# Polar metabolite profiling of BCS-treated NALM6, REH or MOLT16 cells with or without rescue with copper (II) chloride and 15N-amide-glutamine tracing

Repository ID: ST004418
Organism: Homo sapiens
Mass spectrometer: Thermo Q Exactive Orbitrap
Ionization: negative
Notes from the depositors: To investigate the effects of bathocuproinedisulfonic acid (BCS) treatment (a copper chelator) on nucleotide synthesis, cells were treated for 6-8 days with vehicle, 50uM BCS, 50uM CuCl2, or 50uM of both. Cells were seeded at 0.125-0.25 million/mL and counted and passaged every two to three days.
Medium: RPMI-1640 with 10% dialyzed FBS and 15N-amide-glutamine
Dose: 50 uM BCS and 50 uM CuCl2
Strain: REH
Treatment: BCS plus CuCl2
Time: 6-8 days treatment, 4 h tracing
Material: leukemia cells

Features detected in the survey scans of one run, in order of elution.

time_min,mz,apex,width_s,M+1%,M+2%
10.47,191.092,2.5e5,6,-,-
10.47,185.113,2.1e5,43,-,-
10.47,251.042,2.0e5,11,-,-
10.47,77.013,1.7e5,16,-,-
10.49,417.053,2.7e6,13,11,-
10.49,184.026,1.2e6,15,-,-
10.49,421.025,8.1e5,15,-,-
10.49,189.022,6.0e5,13,-,-
10.49,227.962,6.0e5,23,-,-
10.49,72.993,4.8e5,23,-,-
10.49,518.976,3.4e5,11,20,-
10.49,96.978,3.4e5,41,-,-
10.49,289.068,2.5e5,13,-,-
10.49,631.011,1.8e5,7,-,-
10.49,202.037,1.7e5,6,-,-
10.51,427.959,6.4e5,30,-,-
10.51,127.005,1.6e6,16,-,-
10.51,325.078,2.2e5,10,-,-
10.51,237.125,2.2e5,4,-,-
10.51,83.025,2.0e5,35,-,-
10.54,257.982,2.4e6,3,16,22
10.54,602.989,7.7e5,3,25,-
10.54,140.037,4.3e5,16,-,-
10.54,229.987,2.4e5,6,-,-
10.54,116.037,2.2e5,123,-,-
10.54,232.047,2.1e5,15,-,-
10.54,247.968,1.9e5,9,-,-
10.54,266.999,1.8e5,13,-,-
10.54,350.977,1.7e5,3,-,-
10.56,437.020,1.9e6,12,15,-
10.56,456.994,2.6e5,12,21,24
10.56,228.997,1.4e6,18,-,-
10.56,438.983,3.3e5,10,15,-
10.56,154.982,3.3e5,16,-,-
10.56,163.033,3.0e5,9,-,-
10.56,520.005,3.0e5,12,-,-
10.56,229.013,2.7e5,14,-,-
10.56,170.047,2.4e5,15,-,-
10.56,246.975,2.4e5,13,22,51
10.56,260.042,2.0e5,11,-,-
